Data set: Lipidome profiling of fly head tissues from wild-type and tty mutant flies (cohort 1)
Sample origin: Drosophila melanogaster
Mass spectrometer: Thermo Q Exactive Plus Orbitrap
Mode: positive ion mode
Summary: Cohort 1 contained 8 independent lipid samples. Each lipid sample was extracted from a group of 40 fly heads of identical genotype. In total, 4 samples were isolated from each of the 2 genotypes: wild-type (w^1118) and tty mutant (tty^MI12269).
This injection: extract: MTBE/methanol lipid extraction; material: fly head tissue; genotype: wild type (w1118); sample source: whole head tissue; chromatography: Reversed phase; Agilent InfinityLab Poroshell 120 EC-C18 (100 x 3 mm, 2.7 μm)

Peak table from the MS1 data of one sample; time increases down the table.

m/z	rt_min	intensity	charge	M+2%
574.476	13.25	1.4e5	-	-
572.525	13.25	1.4e5	-	-
790.605	13.25	1.2e5	-	-
599.490	13.25	3.6e5	1	-
552.462	13.25	1.5e5	-	-
828.630	13.26	2.3e5	-	-
739.883	13.26	1.4e5	-	-
574.465	13.26	1.4e5	-	-
458.421	13.26	1.1e5	-	-
841.643	13.27	5.3e5	1	-
776.542	13.27	5.3e5	-	-
724.528	13.27	2.6e5	1	-
534.488	13.27	1.6e5	-	-
763.530	13.27	1.5e5	-	-
511.492	13.27	1.2e5	-	-
432.885	13.27	1.0e5	-	-
332.149	13.27	8.0e4	-	-
363.228	13.27	6.9e4	-	-
550.467	13.30	2.3e5	-	-
730.584	13.31	5.3e5	1	-
778.615	13.31	1.4e5	-	-
311.258	13.31	1.4e5	-	-
329.005	13.31	9.4e4	-	-
791.626	13.32	5.2e5	-	-
827.626	13.32	4.3e5	-	-
549.464	13.32	2.3e5	-	-
797.587	13.32	2.0e5	-	-
741.169	13.32	1.2e5	-	-
406.280	13.32	9.9e4	-	-
540.462	13.33	3.6e5	-	-
549.474	13.33	3.3e5	-	-
707.571	13.33	2.0e5	-	-
762.528	13.33	1.8e5	-	-
368.388	13.33	1.7e5	-	-
725.574	13.33	1.2e5	-	-
397.346	13.33	1.2e5	-	-
539.162	13.34	3.7e5	-	-
599.476	13.34	2.8e5	1	-
550.476	13.34	2.6e5	-	-
792.630	13.34	2.0e5	-	-
757.912	13.34	1.5e5	-	-
859.689	13.36	4.1e5	-	-
777.547	13.37	2.8e5	-	-
759.235	13.37	2.6e5	1	-
332.149	13.37	1.0e5	-	-
742.574	13.38	2.9e5	-	-
845.674	13.38	2.6e5	-	-
494.428	13.38	1.8e5	-	-
460.363	13.38	1.5e5	-	-
542.442	13.38	4.2e5	1	-
511.436	13.38	3.2e5	-	-
599.487	13.38	2.5e5	-	-
759.900	13.38	1.3e5	3	-
594.944	13.38	1.0e5	-	-
769.558	13.39	3.5e5	2	-
777.610	13.39	2.6e5	-	-
860.694	13.39	2.1e5	-	-
816.622	13.39	2.1e5	-	-
388.414	13.39	1.4e5	-	-
493.425	13.40	4.3e5	-	-
763.583	13.41	1.9e5	-	-
458.420	13.41	1.1e5	-	-
327.008	13.42	1.2e5	-	-
575.488	13.43	4.8e5	-	-
517.466	13.43	3.9e5	-	-
482.429	13.43	1.6e5	-	-
578.660	13.44	3.0e5	-	-
577.493	13.44	1.6e5	-	-
512.439	13.44	1.2e5	-	-
575.472	13.44	2.1e5	-	-
715.906	13.44	1.3e5	-	-
449.330	13.44	1.1e5	-	-
549.464	13.46	2.7e5	-	-
756.623	13.46	2.5e5	-	-
819.650	13.46	1.9e5	-	-
536.504	13.47	4.4e5	1	-
708.577	13.47	2.8e5	-	-
714.588	13.47	2.6e5	-	-
717.131	13.47	2.4e5	-	-
576.481	13.47	1.9e5	-	-
885.705	13.47	1.4e5	-	-
890.657	13.47	1.3e5	-	-
669.532	13.48	3.1e5	-	-
481.425	13.48	2.1e5	-	-
754.477	13.48	1.5e5	-	-
714.562	13.48	1.0e5	-	-
818.645	13.50	4.5e5	-	-
576.492	13.50	2.7e5	-	-
602.498	13.50	1.7e5	-	-
556.485	13.50	1.1e5	-	-
746.604	13.51	2.8e5	-	-
713.560	13.51	2.0e5	-	-
575.489	13.53	4.9e5	-	-
599.479	13.53	9.6e4	-	-
796.593	13.54	3.2e5	-	-
731.570	13.54	2.3e5	-	-
724.527	13.54	2.1e5	-	-
582.473	13.55	4.7e5	1	-
830.646	13.55	2.8e5	-	-
727.591	13.55	2.6e5	-	-
